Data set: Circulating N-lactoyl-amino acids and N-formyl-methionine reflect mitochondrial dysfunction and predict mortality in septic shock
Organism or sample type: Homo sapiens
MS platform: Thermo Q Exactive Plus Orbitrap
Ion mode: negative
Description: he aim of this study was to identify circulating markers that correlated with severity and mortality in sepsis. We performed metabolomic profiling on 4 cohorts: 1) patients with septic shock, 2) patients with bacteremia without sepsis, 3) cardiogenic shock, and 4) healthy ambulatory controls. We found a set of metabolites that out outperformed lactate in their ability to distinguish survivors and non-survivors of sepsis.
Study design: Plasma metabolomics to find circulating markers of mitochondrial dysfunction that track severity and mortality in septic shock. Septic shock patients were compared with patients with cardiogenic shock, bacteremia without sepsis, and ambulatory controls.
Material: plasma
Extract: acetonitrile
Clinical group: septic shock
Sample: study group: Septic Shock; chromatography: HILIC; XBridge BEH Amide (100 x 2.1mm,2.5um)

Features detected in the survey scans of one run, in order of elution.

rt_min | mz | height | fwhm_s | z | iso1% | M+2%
3.24 | 219.024 | 2.6e5 | 9 | - | - | -
3.24 | 113.049 | 2.5e5 | 9 | - | - | -
3.24 | 219.037 | 2.4e5 | 11 | - | - | -
3.24 | 433.236 | 2.1e5 | 12 | 1 | 30 | -
3.24 | 143.035 | 2.0e5 | 19 | - | - | -
3.24 | 261.088 | 1.9e5 | 7 | - | - | -
3.24 | 158.939 | 1.8e5 | 14 | - | - | -
3.24 | 142.051 | 1.8e5 | 8 | - | - | -
3.24 | 262.620 | 1.6e5 | 15 | 2 | 46 | -
3.24 | 479.301 | 1.4e5 | 12 | - | - | -
3.24 | 343.995 | 1.4e5 | 13 | - | - | -
3.24 | 526.248 | 1.3e5 | 8 | - | - | -
3.24 | 145.014 | 1.1e5 | 13 | - | - | -
3.24 | 200.056 | 1.0e5 | 9 | - | - | -
3.24 | 184.005 | 9.4e4 | 7 | - | - | -
3.24 | 161.842 | 9.3e4 | 17 | - | - | -
3.24 | 90.010 | 8.6e4 | 35 | - | - | -
3.24 | 482.268 | 8.5e4 | 8 | - | - | -
3.24 | 301.052 | 8.1e4 | 12 | - | - | -
3.24 | 257.043 | 8.1e4 | 9 | - | - | -
3.24 | 209.934 | 7.7e4 | 13 | - | - | -
3.24 | 324.762 | 7.6e4 | 9 | - | - | -
3.24 | 194.906 | 7.5e4 | 13 | - | - | -
3.24 | 179.048 | 7.5e4 | 8 | - | - | -
3.24 | 195.103 | 7.4e4 | 15 | - | - | -
3.24 | 401.146 | 7.2e4 | 9 | - | - | -
3.24 | 342.078 | 6.9e4 | 11 | - | - | -
3.24 | 173.057 | 6.8e4 | 13 | - | - | -
3.24 | 512.269 | 6.8e4 | 8 | - | - | -
3.24 | 514.302 | 6.6e4 | 7 | - | - | -
3.24 | 221.053 | 6.6e4 | 13 | - | - | -
3.24 | 400.692 | 6.1e4 | 7 | - | - | -
3.24 | 288.770 | 6.1e4 | 5 | - | - | -
3.24 | 200.986 | 5.7e4 | 14 | - | - | -
3.24 | 273.057 | 5.6e4 | 11 | - | - | -
3.24 | 222.077 | 5.4e4 | 12 | - | - | -
3.24 | 294.042 | 4.8e4 | 7 | - | - | -
3.24 | 199.011 | 4.5e4 | 12 | - | - | -
3.26 | 176.039 | 9.8e5 | 14 | - | - | -
3.26 | 166.835 | 5.7e5 | 18 | - | - | -
